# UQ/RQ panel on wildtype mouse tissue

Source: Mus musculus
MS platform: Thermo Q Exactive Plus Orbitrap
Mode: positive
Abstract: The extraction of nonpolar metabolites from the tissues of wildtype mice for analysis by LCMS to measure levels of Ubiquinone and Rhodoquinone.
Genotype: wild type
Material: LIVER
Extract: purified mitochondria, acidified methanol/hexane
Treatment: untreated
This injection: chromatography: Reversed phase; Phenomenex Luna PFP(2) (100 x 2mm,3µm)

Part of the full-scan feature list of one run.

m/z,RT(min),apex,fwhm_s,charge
828.549,0.47,1.2e5,3,1
792.859,0.47,9.0e4,5,-
812.500,0.47,9.0e4,3,-
804.552,0.47,1.9e5,3,1
928.773,0.47,1.1e5,3,1
792.553,0.48,1.4e7,5,1
782.570,0.48,1.1e6,5,1
814.534,0.48,5.5e5,10,1
818.571,0.48,3.9e5,4,1
808.590,0.48,3.5e5,3,1
832.588,0.48,2.4e5,4,1
810.601,0.48,2.0e5,3,1
732.552,0.48,1.1e5,4,1
792.249,0.48,1.1e5,4,1
760.587,0.48,1.0e5,6,1
786.609,0.48,9.9e4,5,1
718.537,0.48,6.6e5,6,1
651.533,0.48,6.4e5,5,1
807.573,0.48,4.6e5,3,-
730.540,0.48,1.6e5,5,1
758.568,0.48,1.5e5,5,1
768.554,0.48,6.3e6,5,1
686.314,0.48,4.5e5,1,1
907.423,0.48,2.3e5,1,-
608.386,0.48,1.3e5,1,1
989.658,0.48,1.2e5,1,1
736.265,0.50,1.2e5,1,-
703.308,0.50,9.1e4,1,-
720.295,0.51,5.4e5,2,1
752.234,0.51,1.0e5,1,-
698.314,0.51,1.9e5,1,1
615.227,0.51,1.7e5,1,2
734.275,0.51,1.6e5,1,2
958.388,0.51,1.5e5,1,1
991.349,0.51,9.6e4,1,1
956.635,0.51,8.7e4,1,-
737.285,0.51,4.6e6,1,1
715.303,0.51,3.5e6,1,1
975.383,0.51,2.0e6,1,1
769.224,0.51,1.1e6,1,1
953.402,0.51,7.5e5,1,1
753.251,0.51,6.9e5,2,1
773.219,0.51,1.9e5,1,1
737.787,0.51,8.6e4,1,1
980.631,0.51,8.4e4,1,1
997.361,0.52,1.0e5,2,1
791.205,0.52,2.0e5,2,-
759.267,0.52,2.9e5,2,1
716.519,0.53,2.4e5,2,-
775.230,0.53,1.6e5,2,1
781.250,0.53,8.9e4,1,-
766.538,0.64,4.7e5,28,1
792.553,0.64,5.6e6,31,1
742.538,0.64,4.0e5,25,1
651.533,0.64,2.7e5,32,1
740.523,0.64,1.8e5,59,-
750.541,0.64,8.9e4,17,1
764.525,0.64,2.4e5,43,1
717.528,0.64,1.0e5,28,-
819.574,0.64,1.0e5,39,-
794.564,0.65,8.5e5,117,-
716.523,0.66,2.3e5,29,-
621.303,0.66,2.3e5,2,1
603.293,0.66,9.1e4,2,-
818.573,0.67,1.9e5,40,-
741.527,0.68,8.5e4,55,-
807.582,0.69,1.7e5,69,-
806.577,0.71,3.4e5,68,-
808.599,0.73,1.5e5,8,-
904.591,0.73,9.2e5,41,1
889.575,0.73,8.7e4,206,-
909.544,0.74,2.2e5,53,-
910.551,0.75,1.3e5,33,1
808.575,0.76,1.2e5,1,-
815.540,0.76,1.6e5,28,-
884.604,0.84,1.1e5,2,-
840.564,0.85,2.2e5,2,1
808.601,0.85,1.3e5,4,-
796.548,0.87,3.1e5,2,1
751.514,0.89,2.8e5,1,-
773.489,0.89,1.7e5,2,1
752.516,0.89,5.4e5,2,1
754.533,0.89,1.0e5,4,-
708.491,0.92,5.8e5,2,1
664.462,0.94,7.2e5,2,1
808.579,0.94,1.3e5,3,-
808.579,0.96,1.2e5,2,-
620.437,0.97,7.2e5,2,1
627.535,0.99,1.6e6,111,-
808.602,1.00,1.3e5,2,-
732.549,1.00,1.4e5,3,1
628.538,1.02,7.3e5,105,-
688.521,1.03,1.6e5,2,1
808.579,1.04,1.4e5,12,-
644.495,1.06,2.3e5,2,1
718.538,1.07,8.8e5,78,1
768.445,1.09,2.2e5,1,1
600.467,1.09,2.0e5,2,1
720.546,1.09,1.1e5,71,-
768.849,1.11,9.4e4,64,-
768.436,1.16,2.3e5,1,-
808.602,1.21,1.3e5,1,-
768.437,1.22,2.3e5,2,-
808.580,1.22,1.2e5,4,-
768.554,1.25,1.4e7,88,-
770.560,1.25,1.8e6,88,-
790.535,1.25,7.8e5,94,-
791.539,1.31,3.8e5,92,-
768.267,1.31,1.3e5,78,-
812.512,1.36,1.5e5,92,-
768.327,1.39,1.4e5,56,-
769.557,1.39,6.6e6,87,-
768.438,1.42,2.3e5,5,-
672.525,1.42,1.4e5,3,1
768.436,1.49,2.2e5,3,-
808.582,1.54,1.3e5,14,-
768.437,1.55,2.0e5,2,-
768.440,1.60,2.0e5,3,-
730.563,1.62,8.4e4,4,1
768.436,1.65,2.0e5,5,-
642.515,1.75,8.4e4,3,1
852.505,1.77,1.2e5,17,-
806.562,1.80,2.0e5,7,-
795.570,1.95,2.7e5,147,-
808.581,2.00,1.3e5,26,-
808.603,2.01,1.4e5,1,-
808.580,2.05,1.3e5,4,-
776.558,2.08,1.3e5,99,1
809.610,2.16,8.7e4,24,-
810.612,2.17,8.7e4,50,1
804.553,2.18,1.5e5,8,1
808.600,2.18,2.0e5,8,-
603.532,2.24,1.7e5,117,1
808.579,2.24,1.2e5,19,-
745.558,2.29,9.5e5,105,-
744.554,2.32,2.0e6,109,-
746.561,2.38,2.7e5,109,-
830.569,2.61,1.6e5,6,-
619.499,2.61,1.2e5,3,-
810.609,2.61,1.1e5,6,-
812.545,2.61,1.1e5,27,-
786.603,2.62,1.0e5,11,-
808.598,2.62,2.6e5,8,1
804.552,2.62,1.6e5,5,1
832.587,2.62,9.9e4,7,1
828.548,2.62,8.7e4,6,1
812.570,2.70,8.8e4,3,-
812.558,2.78,8.8e4,5,-
808.599,2.84,1.9e5,6,-
812.547,2.84,9.0e4,2,-
809.607,2.86,8.7e4,7,-
812.551,2.88,8.5e4,3,-
812.574,2.95,9.2e4,26,-
736.490,3.51,1.0e5,34,1
758.570,3.91,2.2e6,12,1
780.554,3.91,1.2e6,10,1
784.591,3.91,7.7e5,13,1
756.555,3.91,4.6e5,12,1
828.551,3.91,3.1e5,9,1
809.595,3.91,2.5e5,14,-
629.546,3.91,2.4e5,207,1
830.568,3.91,2.2e5,10,1
804.553,3.91,2.2e5,10,1
810.610,3.91,2.0e5,12,-
832.586,3.91,1.8e5,12,-
802.537,3.91,1.5e5,4,1
732.556,3.91,1.5e5,17,-
788.631,3.91,9.3e4,10,-
623.503,3.96,8.3e4,13,1
752.560,3.98,2.3e5,17,1
836.526,3.98,2.1e5,7,1
621.492,3.98,1.4e5,7,-
762.507,3.99,3.6e6,7,1
782.569,3.99,1.3e6,14,1
786.609,3.99,2.4e5,14,1
806.570,4.00,2.3e6,12,1
770.567,4.00,1.7e6,16,1
808.586,4.00,6.1e5,13,-
928.773,4.00,2.0e5,13,1
778.572,4.00,1.8e5,15,1
796.583,4.00,1.6e5,15,1
840.538,4.00,1.1e5,12,1
872.714,4.00,9.0e4,12,1
811.613,4.00,8.5e4,10,-
688.501,4.02,1.1e5,10,1
954.790,4.02,8.5e4,13,1
820.596,4.02,8.4e4,15,-
902.758,4.02,8.3e4,12,1
754.566,4.03,9.0e4,15,-
738.508,4.04,2.5e6,6,1
812.510,4.04,7.1e5,8,1
788.519,4.09,1.1e6,6,1
628.196,4.09,7.6e5,2,1
714.508,4.09,2.9e5,7,1
750.506,4.09,1.5e5,9,1
678.481,4.09,1.3e5,18,1
716.537,4.09,1.2e5,18,-
634.452,4.09,1.2e5,15,-
644.502,4.09,9.7e4,23,1
664.456,4.10,2.2e5,32,-
620.437,4.10,1.3e5,30,-
648.389,4.12,1.5e5,2,-
906.563,4.13,1.2e5,7,1
610.623,4.13,9.6e4,16,1
672.522,4.15,1.9e5,9,1
677.489,4.15,1.0e5,2,-
700.550,4.15,9.3e4,13,-
628.499,4.16,1.3e5,11,-
934.568,4.17,1.4e5,6,1
685.387,4.19,1.2e5,9,-
677.504,4.19,1.1e5,6,-
648.482,4.19,1.0e5,14,-
793.580,4.19,9.4e4,9,-
619.458,4.19,8.5e4,11,2
735.549,4.21,1.0e5,14,-
856.522,4.22,1.3e5,11,1
632.394,4.23,8.3e5,2,1
615.369,4.23,6.5e5,2,1
660.422,4.23,3.8e5,3,-
834.572,4.23,2.9e5,3,1
839.517,4.23,1.2e5,4,-
702.215,4.24,8.2e5,3,1
680.478,4.24,1.4e5,14,1
706.521,4.24,1.4e5,12,1
691.534,4.24,1.3e5,10,-
642.507,4.24,1.2e5,8,-
603.966,4.24,1.1e5,14,1
764.558,4.24,1.1e5,6,1
608.394,4.24,9.6e4,2,-
736.046,4.24,9.0e4,11,2
603.452,4.25,1.6e5,13,1
632.485,4.26,2.1e5,13,2
661.509,4.27,2.8e5,10,2
786.582,4.27,1.1e5,4,1
963.636,4.27,1.1e5,4,1
656.510,4.29,2.2e5,4,1
710.483,4.31,2.1e5,2,-
778.591,4.31,1.7e5,8,-
662.512,4.31,1.3e5,9,-
633.493,4.31,1.0e5,11,-
638.466,4.31,8.5e4,4,-
804.638,4.31,8.4e4,5,-
690.527,4.32,3.2e5,10,2
719.548,4.32,3.1e5,10,2
748.568,4.32,2.9e5,9,2
647.419,4.32,2.1e5,2,-
702.532,4.32,1.1e5,4,-
729.419,4.32,8.3e4,20,-
695.444,4.33,4.6e5,2,-
712.469,4.33,3.5e5,4,1
777.590,4.33,2.4e5,8,2
806.607,4.34,2.2e5,6,2
720.549,4.34,1.4e5,10,-
679.450,4.36,3.2e6,2,1
696.473,4.36,1.1e6,3,-
724.506,4.36,1.1e6,2,1
776.234,4.36,7.5e5,2,1
701.426,4.36,4.7e5,2,-
663.452,4.36,2.8e5,29,-
641.367,4.36,1.5e5,34,1
717.413,4.36,1.5e5,3,-
685.386,4.36,1.0e5,6,1
612.610,4.36,1.0e5,23,-
788.593,4.36,9.0e4,4,-
835.634,4.37,1.4e5,7,2
638.498,4.39,8.4e5,4,1
893.694,4.39,9.4e4,7,1
684.542,4.39,9.2e4,7,-
864.652,4.40,1.0e5,7,2
643.449,4.41,2.4e5,4,1
682.538,4.42,2.8e5,2,1
710.458,4.43,1.1e5,3,-
647.423,4.44,1.8e6,2,1
726.484,4.44,4.7e5,2,-
622.467,4.44,2.9e5,3,1
703.408,4.44,2.1e5,2,-
627.420,4.44,1.5e5,4,-
623.385,4.44,1.3e5,2,1
649.403,4.45,1.1e6,3,1
694.461,4.45,3.7e5,3,1
671.383,4.45,1.5e5,2,-
722.497,4.45,1.4e5,3,1
666.428,4.46,1.0e5,4,1
636.581,4.48,8.4e4,2,-
850.253,4.49,5.2e5,2,1
710.567,4.49,2.1e5,2,1
680.609,4.49,9.3e4,14,1
888.639,4.50,6.0e5,4,1
860.606,4.50,2.6e5,3,1
816.622,4.50,1.9e5,5,1
632.529,4.50,1.8e5,3,-
672.545,4.50,1.7e5,6,1
856.650,4.50,1.6e5,6,1
798.649,4.50,1.4e5,3,-
712.470,4.50,1.4e5,3,-
624.592,4.50,1.2e5,4,-
730.559,4.50,1.1e5,6,-
821.566,4.50,1.0e5,4,-
721.467,4.50,8.4e4,4,-
846.626,4.50,8.4e4,5,-
684.557,4.51,3.3e6,3,1
689.510,4.51,1.4e6,2,1
830.636,4.51,8.7e5,4,1
832.664,4.51,7.4e5,5,1
608.527,4.51,7.2e5,3,1
835.587,4.51,6.2e5,3,1
766.657,4.51,4.7e5,4,1
768.539,4.51,4.7e5,3,-
613.480,4.51,3.7e5,3,1
807.669,4.51,3.5e5,4,-
740.500,4.51,3.1e5,3,-
738.498,4.51,2.4e5,2,1
804.621,4.51,1.3e5,5,-
717.424,4.51,1.3e5,2,-
803.600,4.51,1.1e5,4,-
766.526,4.51,1.1e5,3,1
728.586,4.51,9.8e4,4,-
604.604,4.51,9.6e4,2,-
800.640,4.51,8.8e4,4,1
695.450,4.51,8.3e4,4,-
658.542,4.52,4.7e6,2,1
641.515,4.52,2.8e6,2,1
623.504,4.52,1.6e6,2,-
617.515,4.52,1.5e6,2,1
667.529,4.52,1.2e6,2,1
784.677,4.52,9.9e5,4,1
679.466,4.52,9.6e5,2,1
810.692,4.52,7.9e5,5,1
649.521,4.52,7.3e5,2,1
639.496,4.52,4.7e5,3,1
665.507,4.52,3.6e5,4,1
792.678,4.52,3.5e5,4,1
603.532,4.52,3.0e5,9,-
895.724,4.52,2.9e5,3,-
921.742,4.52,2.0e5,4,1
919.722,4.52,1.9e5,6,-
601.521,4.52,1.8e5,2,1
897.741,4.52,1.7e5,5,-
615.582,4.52,1.6e5,6,1
896.738,4.52,1.6e5,6,-
869.704,4.52,1.5e5,4,1
707.482,4.52,1.5e5,3,-
917.697,4.52,1.4e5,7,1
867.702,4.52,1.3e5,5,1
749.515,4.52,1.3e5,4,-
808.693,4.52,1.2e5,7,-
891.684,4.52,1.2e5,4,-
783.562,4.52,1.1e5,4,-
699.580,4.52,1.0e5,4,-
943.720,4.52,9.4e4,7,1
757.623,4.52,9.2e4,8,-
910.724,4.52,8.8e4,10,-
925.729,4.52,8.8e4,10,-
928.779,4.52,8.5e4,4,-
634.542,4.53,1.3e6,3,1
643.532,4.53,5.4e5,4,-
758.573,4.53,3.5e5,5,1
744.561,4.53,3.4e5,5,1
782.552,4.53,1.2e5,4,-
894.736,4.53,1.2e5,5,-
764.511,4.53,9.3e4,4,-
607.392,4.54,1.1e6,3,1
700.575,4.54,4.3e5,4,1
652.449,4.54,3.7e5,3,-
624.419,4.54,3.6e5,2,-
631.486,4.54,1.9e5,4,1
920.739,4.54,1.2e5,4,-
936.749,4.54,1.2e5,5,-
807.556,4.54,1.0e5,2,1
898.776,4.54,1.0e5,6,-
771.582,4.54,9.6e4,6,-
812.510,4.54,9.6e4,3,-
776.566,4.54,9.6e4,3,-
922.766,4.54,9.6e4,4,-
871.715,4.54,8.9e4,6,-
777.554,4.54,8.6e4,3,-
714.595,4.55,2.8e5,2,1
772.596,4.55,2.6e5,4,1
712.584,4.55,2.1e5,6,1
818.634,4.55,2.1e5,2,-
610.635,4.55,2.0e5,2,-
844.650,4.55,1.8e5,3,1
624.605,4.55,1.1e5,4,-
728.606,4.55,1.1e5,7,1
858.667,4.55,9.8e4,12,-
916.677,4.55,9.6e4,8,-
717.550,4.55,8.7e4,7,-
679.448,4.57,2.9e5,3,-
786.607,4.57,2.3e5,6,1
696.474,4.57,2.3e5,2,1
724.508,4.57,2.0e5,2,-
623.388,4.57,1.5e5,2,-
621.414,4.57,9.0e4,5,-
647.460,4.59,8.5e5,2,1
939.834,4.59,2.5e5,4,1
692.514,4.59,2.5e5,8,-
961.806,4.59,1.8e5,4,1
604.538,4.59,1.2e5,5,-
791.552,4.59,1.1e5,9,-
720.535,4.59,9.0e4,6,1
